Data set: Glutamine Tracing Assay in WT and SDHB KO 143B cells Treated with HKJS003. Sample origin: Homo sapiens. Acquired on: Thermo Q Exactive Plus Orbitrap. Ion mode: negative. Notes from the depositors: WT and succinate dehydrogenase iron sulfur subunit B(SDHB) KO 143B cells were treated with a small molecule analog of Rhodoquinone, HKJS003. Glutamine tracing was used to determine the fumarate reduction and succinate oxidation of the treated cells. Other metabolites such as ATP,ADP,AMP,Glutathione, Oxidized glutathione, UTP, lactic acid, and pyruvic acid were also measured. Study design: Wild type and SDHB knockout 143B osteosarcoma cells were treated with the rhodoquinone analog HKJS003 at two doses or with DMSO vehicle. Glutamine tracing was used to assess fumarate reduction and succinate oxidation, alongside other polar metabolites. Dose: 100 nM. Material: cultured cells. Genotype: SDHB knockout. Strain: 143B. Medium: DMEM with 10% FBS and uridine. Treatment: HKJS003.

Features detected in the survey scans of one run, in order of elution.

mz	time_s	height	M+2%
127.039	743	4.5e4	-
117.020	744	1.4e5	-
217.073	744	8.6e4	-
123.030	744	7.2e4	-
219.088	744	6.0e4	-
100.932	744	5.9e4	-
218.104	744	5.8e4	-
117.045	744	5.8e4	-
123.038	744	5.7e4	-
201.089	744	5.2e4	-
119.035	744	5.0e4	-
144.019	744	4.9e4	-
215.068	744	4.8e4	-
84.027	744	4.5e4	-
94.003	746	1.6e5	-
235.953	746	9.4e4	-
84.019	746	7.9e4	-
185.046	746	7.8e4	-
203.088	746	7.2e4	-
180.077	746	7.0e4	-
164.065	746	5.5e4	-
182.046	746	5.3e4	-
167.057	746	5.3e4	-
189.041	746	5.3e4	-
141.066	746	5.2e4	-
168.041	746	4.9e4	-
103.998	746	4.5e4	-
139.975	747	4.7e4	-
364.027	748	7.6e4	-
342.045	749	3.0e5	-
330.097	749	1.4e5	-
137.046	749	1.0e5	-
104.024	749	9.9e4	-
159.527	749	9.2e4	-
216.051	749	8.5e4	-
307.068	749	7.7e4	13
331.093	749	7.0e4	-
129.029	749	5.4e4	-
462.005	749	5.2e4	-
79.029	749	5.2e4	-
72.992	749	5.0e4	-
447.943	749	5.0e4	-
240.051	749	2.7e5	-
325.080	749	2.1e5	-
440.022	749	6.5e4	-
326.076	750	1.2e5	-
329.094	750	6.1e4	-
328.090	750	5.8e4	-
85.998	750	4.8e4	-
419.988	750	1.4e5	-
111.044	752	6.0e4	-
192.023	752	5.9e4	-
313.931	753	5.5e4	-
117.019	756	1.3e5	-
180.989	756	4.3e4	-
76.003	757	9.9e4	-
159.030	757	8.0e4	-
196.910	757	7.1e4	-
80.010	757	6.9e4	-
118.004	757	5.4e4	-
101.018	757	5.3e4	-
87.039	757	5.3e4	-
115.014	760	7.3e4	-
116.923	760	4.8e4	-
94.003	762	1.5e5	-
117.020	762	1.5e5	-
162.030	762	7.2e4	-
189.041	762	5.2e4	-
99.008	762	4.8e4	-
119.035	762	4.7e4	-
144.019	762	4.5e4	-
106.036	762	4.3e4	-
172.051	763	8.6e4	-
123.030	763	6.1e4	-
219.088	763	5.6e4	-
182.047	763	5.2e4	-
79.029	763	5.0e4	-
159.893	765	5.9e4	-
94.040	765	5.6e4	-
92.032	765	4.8e4	-
105.988	765	4.7e4	-
216.854	765	4.5e4	-
172.070	765	4.3e4	-
88.003	766	5.4e4	-
232.925	766	4.7e4	-
151.039	766	4.7e4	-
150.001	769	5.1e4	-
125.023	770	4.4e4	-
168.041	772	5.0e4	-
235.079	773	9.5e4	-
84.019	773	6.4e4	-
212.057	773	5.2e4	-
123.030	773	4.9e4	-
188.094	773	4.9e4	-
84.027	773	4.7e4	-
79.029	773	4.6e4	-
135.038	773	4.4e4	-
174.041	773	4.4e4	-
95.060	773	4.3e4	-
293.064	775	1.3e5	-
